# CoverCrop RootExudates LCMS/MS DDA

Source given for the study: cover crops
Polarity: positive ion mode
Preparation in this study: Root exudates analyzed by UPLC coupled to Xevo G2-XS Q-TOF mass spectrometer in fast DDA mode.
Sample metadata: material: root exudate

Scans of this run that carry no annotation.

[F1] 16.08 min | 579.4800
227.0968 <42>
245.1190 <88>
253.1254 <77>
255.9364 <40>
303.1045 <50>
305.1955 <58>
319.0363 <100>
347.0829 <46>
443.2064 <58>
444.3399 <69>
496.3240 <38>
539.4145 <50>
553.3281 <62>
561.4695 <44>

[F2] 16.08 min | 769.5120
99.0815 <2>
173.1164 <2>
200.9980 <3>
370.1652 <3>
412.9169 <2>
467.8119 <5>
470.7184 <2>
487.3384 <2>
498.1429 <2>
509.8636 <2>
525.5367 <2>
547.6387 <3>
551.9018 <3>
561.3565 <2>
578.8690 <3>
588.3063 <2>
599.2177 <2>
601.2277 <2>
672.2927 <3>
675.9316 <5>
681.7452 <6>
686.9752 <2>
688.9950 <2>
702.0193 <3>
769.5229 <100>

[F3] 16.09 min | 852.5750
235.1543 <4>
273.9924 <4>
277.9305 <5>
312.2648 <5>
415.7816 <5>
570.4701 <6>
578.3577 <5>
597.0221 <5>
600.2505 <11>
682.6685 <4>
735.3600 <5>
769.1038 <10>
778.5449 <4>
784.7550 <5>
852.5684 <100>

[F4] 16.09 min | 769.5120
244.1621 <4>
335.0442 <2>
404.2459 <4>
432.3031 <6>
499.2650 <4>
575.3810 <5>
600.8777 <3>
613.4618 <2>
615.4550 <4>
678.4155 <3>
682.9374 <3>
691.1703 <3>
741.4877 <3>
769.5214 <100>

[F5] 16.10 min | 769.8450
114.1222 <57>
210.9982 <57>
341.2860 <81>
372.1292 <43>
422.9527 <62>
436.4280 <62>
514.3044 <69>
617.4594 <81>
712.9589 <100>
747.4445 <64>

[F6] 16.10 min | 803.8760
133.0837 <6>
481.2279 <5>
561.8138 <4>
569.7584 <7>
600.8851 <4>
602.4709 <4>
615.2664 <5>
620.5565 <6>
685.2131 <5>
687.8165 <7>
701.5568 <5>
729.5466 <5>
729.5763 <5>
742.5823 <4>
760.9745 <5>
762.9304 <5>
803.8835 <100>

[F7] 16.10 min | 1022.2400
213.0882 <35>
762.9663 <33>
773.3846 <52>
846.0529 <44>
883.9687 <37>
895.5376 <48>
936.9536 <44>
1003.6110 <100>

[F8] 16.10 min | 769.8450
139.9248 <3>
195.0104 <2>
280.1794 <2>
284.9677 <3>
309.6730 <2>
369.3950 <4>
413.9280 <5>
481.0014 <4>
490.7033 <2>
608.7480 <2>
651.8342 <2>
652.0013 <2>
685.4348 <3>
713.9585 <2>
718.2693 <3>
742.3463 <2>
743.4938 <2>
768.1754 <2>
769.8564 <100>

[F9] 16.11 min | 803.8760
175.0456 <3>
252.1781 <4>
255.1614 <3>
379.9159 <3>
395.0882 <3>
441.2954 <4>
564.1278 <4>
579.7563 <5>
591.3764 <3>
603.3334 <4>
636.6334 <3>
672.5162 <7>
719.6371 <4>
728.1808 <3>
730.5809 <4>
763.0451 <15>
769.5740 <3>
775.4275 <3>
781.7089 <3>
803.8738 <100>

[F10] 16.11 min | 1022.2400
371.0931 <49>
601.7473 <65>
688.5509 <49>
785.2014 <100>
854.0035 <54>
955.1635 <57>
1004.4283 <51>
1008.2717 <89>

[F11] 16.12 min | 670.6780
189.0491 <27>
194.0824 <30>
210.9729 <35>
255.0487 <36>
290.1620 <38>
324.8620 <53>
337.7171 <32>
359.1253 <61>
428.9520 <52>
432.0348 <27>
449.8317 <29>
620.3994 <30>
652.6362 <42>
663.4157 <29>
668.3763 <30>
670.6803 <100>

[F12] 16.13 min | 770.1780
197.0815 <100>
252.9742 <37>
320.7622 <41>
346.0247 <57>
359.9171 <51>
364.9997 <51>
408.1680 <45>
430.0156 <39>
518.3406 <57>
523.9248 <61>
620.4683 <53>
646.7250 <37>
678.4204 <51>
746.6681 <41>
752.3001 <37>
752.3328 <57>
768.0743 <43>
